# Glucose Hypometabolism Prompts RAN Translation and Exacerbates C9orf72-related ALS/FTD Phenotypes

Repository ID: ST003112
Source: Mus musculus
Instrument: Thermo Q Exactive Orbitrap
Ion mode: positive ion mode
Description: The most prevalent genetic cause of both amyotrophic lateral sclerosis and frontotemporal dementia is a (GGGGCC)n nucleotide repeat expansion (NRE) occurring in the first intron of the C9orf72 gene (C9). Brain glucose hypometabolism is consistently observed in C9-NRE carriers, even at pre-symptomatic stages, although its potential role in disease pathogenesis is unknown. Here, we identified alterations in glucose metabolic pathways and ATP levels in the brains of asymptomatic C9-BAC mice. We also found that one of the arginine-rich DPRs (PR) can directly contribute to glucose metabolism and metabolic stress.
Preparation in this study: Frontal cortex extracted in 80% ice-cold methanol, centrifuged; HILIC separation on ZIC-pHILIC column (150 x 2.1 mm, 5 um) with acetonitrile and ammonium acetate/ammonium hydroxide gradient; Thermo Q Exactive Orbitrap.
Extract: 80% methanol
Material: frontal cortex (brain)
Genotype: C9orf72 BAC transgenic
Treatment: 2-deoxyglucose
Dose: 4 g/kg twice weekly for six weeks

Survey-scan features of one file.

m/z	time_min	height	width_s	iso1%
83.060	0.08	2.9e6	7	-
83.060	0.23	3.3e6	8	-
136.061	0.41	6.9e5	14	-
114.091	0.51	1.9e6	88	-
81.045	0.78	1.7e6	8	-
83.060	0.80	3.4e6	7	-
81.045	0.85	1.8e6	15	-
83.060	0.98	3.9e6	16	-
81.045	1.07	1.8e6	26	-
83.060	1.21	3.6e6	21	-
118.086	1.39	6.6e5	40	-
83.060	1.48	3.0e6	7	-
81.045	1.58	1.6e6	7	-
81.045	1.69	1.7e6	11	-
81.045	1.74	1.6e6	5	-
496.067	1.87	9.6e5	13	-
625.726	1.89	7.0e6	14	96
820.009	1.89	5.5e6	17	57
841.520	1.89	4.9e6	17	89
655.077	1.89	3.6e6	14	104
393.284	1.89	2.6e6	19	22
507.074	1.89	1.9e6	11	-
669.752	1.89	1.8e6	14	105
506.823	1.89	1.3e6	14	69
517.829	1.89	1.1e6	14	84
528.836	1.89	9.3e5	11	78
495.816	1.89	9.2e5	13	59
540.093	1.89	9.0e5	10	-
865.038	1.89	8.0e5	14	-
973.599	1.89	7.5e5	13	79
539.843	1.89	5.9e5	14	92
552.350	1.91	2.4e7	14	85
493.648	1.91	2.3e7	15	77
567.025	1.91	2.0e7	15	86
581.700	1.91	1.7e7	14	83
596.376	1.91	1.4e7	14	84
611.051	1.91	1.1e7	14	88
640.402	1.91	4.9e6	13	114
863.534	1.91	4.0e6	15	87
907.560	1.91	1.6e6	15	89
518.080	1.91	1.5e6	10	35
529.087	1.91	1.2e6	10	33
951.586	1.91	8.9e5	14	101
537.674	1.93	2.6e7	14	79
522.999	1.93	2.5e7	15	78
508.324	1.93	2.5e7	15	77
478.973	1.93	2.0e7	15	69
731.455	1.93	1.4e7	17	74
775.481	1.93	9.7e6	18	83
797.494	1.93	8.2e6	17	85
929.573	1.93	1.4e6	14	94
684.428	1.93	8.6e5	14	122
81.271	1.93	5.3e5	17	-
458.622	1.93	5.2e5	6	-
531.998	1.93	5.2e5	11	-
819.507	1.95	6.9e6	17	45
885.546	1.95	3.3e6	15	80
864.536	1.95	1.8e6	15	11
699.103	1.95	8.0e5	14	75
550.849	1.95	6.2e5	9	59
487.971	1.95	5.4e5	5	-
507.575	1.95	5.3e5	11	-
714.113	1.95	5.2e5	9	-
665.416	1.97	1.7e7	15	67
643.403	1.97	1.7e7	17	61
687.429	1.97	1.6e7	18	70
464.298	1.97	1.5e7	15	75
709.442	1.97	1.4e7	17	76
621.390	1.97	1.4e7	17	64
753.468	1.97	1.2e7	17	79
599.377	1.97	1.1e7	17	55
821.012	1.97	1.4e6	14	-
73.934	1.97	7.3e5	15	-
71.488	1.97	7.1e5	17	-
76.380	1.97	6.6e5	18	-
78.826	1.97	5.6e5	17	-
73.990	1.97	5.0e5	14	-
83.717	1.97	4.8e5	18	-
577.365	1.99	8.0e6	17	55
449.622	1.99	6.9e6	17	75
555.352	1.99	5.3e6	18	54
533.339	1.99	3.9e6	18	49
489.312	1.99	1.3e6	18	-
434.947	1.99	8.7e5	10	79
316.320	1.99	4.9e5	22	-
467.299	2.01	9.0e5	19	19
219.173	2.01	8.4e5	18	-
205.143	2.01	6.7e5	10	-
511.326	2.06	2.3e6	18	51
384.294	2.06	1.3e6	14	18
236.200	2.06	7.3e5	18	15
489.814	2.06	6.6e5	20	41
233.174	2.06	4.8e5	9	-
309.226	2.08	1.1e6	10	15
326.252	2.08	1.0e6	11	20
249.132	2.08	5.5e5	8	-
288.288	2.10	1.3e7	23	19
83.060	2.10	6.1e6	10	-
212.143	2.10	8.1e5	14	16
445.286	2.10	5.9e5	17	39
239.088	2.12	1.2e6	9	13
217.106	2.14	7.5e5	13	10
251.184	2.16	4.8e6	10	14
234.133	2.16	5.6e5	14	-
273.166	2.16	5.0e5	10	-
268.211	2.18	5.3e5	10	-
83.060	2.21	6.1e6	15	5
325.221	2.21	1.4e6	11	15
342.247	2.21	1.1e6	11	16
347.203	2.21	5.7e5	10	19
304.283	2.23	5.2e5	17	24
476.305	2.27	5.7e5	13	26
432.279	2.29	8.2e5	12	18
193.143	2.31	1.8e6	9	11
171.149	2.31	1.2e6	74	-
388.252	2.33	1.2e6	12	18
210.169	2.33	6.8e5	9	9
344.227	2.40	1.6e6	10	15
83.060	2.42	5.6e6	9	-
300.200	2.46	1.4e6	9	13
256.174	2.55	1.3e6	9	11
239.148	2.55	1.3e6	9	11
81.045	2.64	1.8e6	122	-
195.122	2.70	5.1e6	8	9
114.091	2.70	1.6e6	99	-
212.149	2.70	1.3e6	8	9
124.075	2.70	1.2e6	9	8
292.262	2.70	8.3e5	29	22
138.091	2.77	2.5e6	11	8
198.052	2.79	7.4e5	8	5
151.096	2.90	3.5e6	4	6
244.263	2.90	1.6e6	21	17
244.190	2.90	6.3e5	7	13
130.086	2.90	5.3e5	15	7
264.231	2.92	2.7e6	18	17
533.324	2.92	1.7e6	9	28
168.123	2.92	1.7e6	5	6
173.078	2.92	7.2e5	5	-
83.060	2.97	4.4e6	12	-
247.166	2.97	2.0e6	13	14
124.087	2.97	9.0e5	13	7
250.216	3.03	9.2e5	31	17
155.117	3.03	5.6e5	29	10
163.132	3.12	3.1e6	146	-
171.149	3.23	1.0e6	17	-
171.149	3.37	1.1e6	20	-
219.174	3.37	6.0e5	46	16
123.055	3.39	6.7e7	9	-
124.052	3.39	5.2e5	15	6
118.086	3.43	6.5e5	179	-
124.058	3.45	4.6e6	15	3
97.076	3.48	5.1e5	20	6
164.081	3.52	8.4e5	15	9
296.098	3.52	5.5e5	32	13
83.060	3.56	4.8e6	10	-
95.060	3.58	7.5e5	206	-
153.065	3.60	1.2e6	18	7
144.982	3.60	5.6e5	184	6
83.060	3.64	4.1e6	5	-
96.044	3.71	1.2e6	14	7
222.184	3.84	1.4e6	39	16
114.091	3.84	1.3e6	76	-
126.127	3.84	5.2e5	28	9
83.060	3.89	3.9e6	13	-
171.149	3.89	1.0e6	32	-
250.093	3.93	6.6e5	22	13
83.060	4.00	4.0e6	8	-
81.045	4.00	1.7e6	11	-
181.028	4.13	7.1e5	83	-
208.169	4.16	2.1e6	27	14
171.149	4.25	1.0e6	43	-
81.045	4.27	1.8e6	23	-
246.169	4.38	1.8e6	31	12
168.065	4.49	2.6e6	13	9
150.055	4.49	7.6e5	15	9
83.060	4.58	4.6e6	23	-
130.086	4.74	6.9e5	36	7
257.098	4.81	7.7e6	15	10
238.179	4.81	5.7e5	45	19
252.143	4.83	4.7e6	15	11
235.117	4.83	3.6e6	15	10
83.060	4.85	4.8e6	11	-
217.106	4.85	3.1e6	15	10
173.080	4.85	1.2e6	15	10
131.162	4.98	1.3e6	16	5
130.159	5.00	1.4e7	23	8
81.045	5.04	1.8e6	28	-
150.112	5.06	2.3e6	6	8
232.153	5.08	1.2e7	16	12
83.060	5.08	5.5e6	18	-
114.091	5.08	1.6e6	19	-
247.166	5.11	1.2e6	194	16
114.066	5.11	7.1e5	10	-
118.086	5.11	6.9e5	7	-
102.127	5.11	6.2e5	6	-
268.103	5.20	3.2e8	19	11
479.190	5.20	2.2e6	22	21
181.141	5.20	7.9e5	41	-
224.164	5.20	5.8e5	34	-
312.110	5.20	5.8e5	22	-
